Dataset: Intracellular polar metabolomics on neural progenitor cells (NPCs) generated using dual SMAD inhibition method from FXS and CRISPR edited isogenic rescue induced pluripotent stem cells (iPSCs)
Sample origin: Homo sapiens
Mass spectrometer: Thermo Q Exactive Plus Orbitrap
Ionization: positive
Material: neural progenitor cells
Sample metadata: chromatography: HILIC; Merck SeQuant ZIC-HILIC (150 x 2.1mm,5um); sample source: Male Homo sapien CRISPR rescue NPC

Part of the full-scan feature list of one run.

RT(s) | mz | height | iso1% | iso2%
699 | 128.107 | 3.4e4 | - | -
700 | 177.102 | 5.5e5 | 9 | -
700 | 203.175 | 2.2e5 | - | -
700 | 154.097 | 4.2e4 | - | -
700 | 75.058 | 4.2e4 | - | -
700 | 147.055 | 3.3e4 | - | -
701 | 357.249 | 3.1e5 | 21 | -
701 | 710.650 | 7.9e4 | - | -
701 | 189.135 | 6.7e4 | - | -
701 | 197.092 | 6.4e4 | - | -
701 | 136.056 | 5.5e4 | - | -
701 | 178.072 | 5.3e4 | - | -
701 | 75.056 | 5.0e4 | - | -
701 | 218.128 | 4.9e4 | - | -
701 | 993.904 | 4.3e4 | - | -
701 | 118.092 | 3.8e4 | - | -
701 | 178.086 | 3.6e4 | - | -
703 | 179.129 | 8.4e4 | - | -
703 | 618.448 | 6.9e4 | - | -
703 | 128.090 | 4.0e4 | - | -
703 | 285.200 | 3.5e4 | - | -
704 | 250.051 | 2.0e5 | - | -
704 | 118.083 | 8.7e4 | - | -
704 | 122.085 | 3.8e4 | - | -
706 | 156.042 | 1.4e5 | - | -
706 | 192.113 | 1.2e5 | - | -
706 | 97.040 | 4.3e4 | - | -
706 | 178.097 | 3.3e4 | - | -
707 | 83.086 | 4.5e4 | - | -
709 | 212.105 | 6.5e4 | - | -
709 | 122.086 | 4.6e4 | - | -
709 | 196.107 | 4.5e4 | - | -
709 | 268.117 | 3.9e4 | - | -
709 | 253.147 | 3.6e4 | - | -
709 | 168.102 | 3.5e4 | - | -
709 | 156.065 | 3.4e4 | - | -
710 | 405.009 | 5.5e5 | 11 | -
710 | 598.067 | 2.3e5 | 20 | -
710 | 97.029 | 1.0e5 | - | -
710 | 186.022 | 6.8e4 | - | -
710 | 213.639 | 4.5e4 | - | -
710 | 180.044 | 4.0e4 | - | -
712 | 422.035 | 1.4e5 | - | -
712 | 581.041 | 8.9e4 | - | -
712 | 603.023 | 7.3e4 | - | -
712 | 212.084 | 6.3e4 | - | -
712 | 192.138 | 4.3e4 | - | -
712 | 267.173 | 4.0e4 | - | -
712 | 147.068 | 3.5e4 | - | -
713 | 828.755 | 1.0e5 | - | -
713 | 212.103 | 6.5e4 | - | -
713 | 116.127 | 4.8e4 | - | -
713 | 172.112 | 4.4e4 | - | -
715 | 268.118 | 4.1e4 | - | -
715 | 118.092 | 3.4e4 | - | -
716 | 523.997 | 4.6e5 | 13 | -
716 | 243.157 | 2.2e5 | 24 | -
716 | 563.977 | 5.0e4 | - | -
716 | 142.123 | 5.0e4 | - | -
716 | 193.122 | 3.9e4 | - | -
717 | 671.163 | 1.2e5 | - | -
717 | 365.207 | 4.9e4 | - | -
717 | 216.087 | 3.9e4 | - | -
717 | 272.185 | 3.6e4 | - | -
719 | 140.126 | 5.9e4 | - | -
719 | 617.697 | 5.7e4 | - | -
719 | 166.064 | 5.5e4 | - | -
719 | 130.123 | 5.0e4 | - | -
719 | 462.057 | 4.6e4 | - | -
719 | 256.983 | 4.5e4 | - | -
719 | 177.095 | 4.5e4 | - | -
719 | 545.966 | 4.0e4 | - | -
720 | 709.647 | 1.6e5 | - | -
720 | 91.055 | 1.1e5 | - | -
720 | 142.050 | 5.7e4 | - | -
720 | 148.108 | 4.6e4 | - | -
720 | 178.035 | 4.1e4 | - | -
720 | 173.201 | 3.4e4 | - | -
722 | 118.082 | 8.6e4 | - | -
722 | 819.445 | 5.6e4 | - | -
722 | 149.107 | 5.5e4 | - | -
722 | 215.094 | 4.1e4 | - | -
723 | 744.678 | 2.3e5 | - | -
723 | 744.496 | 1.6e5 | - | -
723 | 193.154 | 6.6e4 | - | -
723 | 96.064 | 5.2e4 | - | -
723 | 154.097 | 5.0e4 | - | -
723 | 146.129 | 4.8e4 | - | -
723 | 122.096 | 4.7e4 | - | -
723 | 158.117 | 4.6e4 | - | -
723 | 172.169 | 4.1e4 | - | -
723 | 128.143 | 3.5e4 | - | -
723 | 142.134 | 3.4e4 | - | -
725 | 744.769 | 2.1e5 | - | -
725 | 744.860 | 2.1e5 | - | -
725 | 152.057 | 1.6e5 | - | -
725 | 819.246 | 1.3e5 | - | -
725 | 618.197 | 1.3e5 | - | -
725 | 744.404 | 1.1e5 | - | -
725 | 819.044 | 7.9e4 | - | -
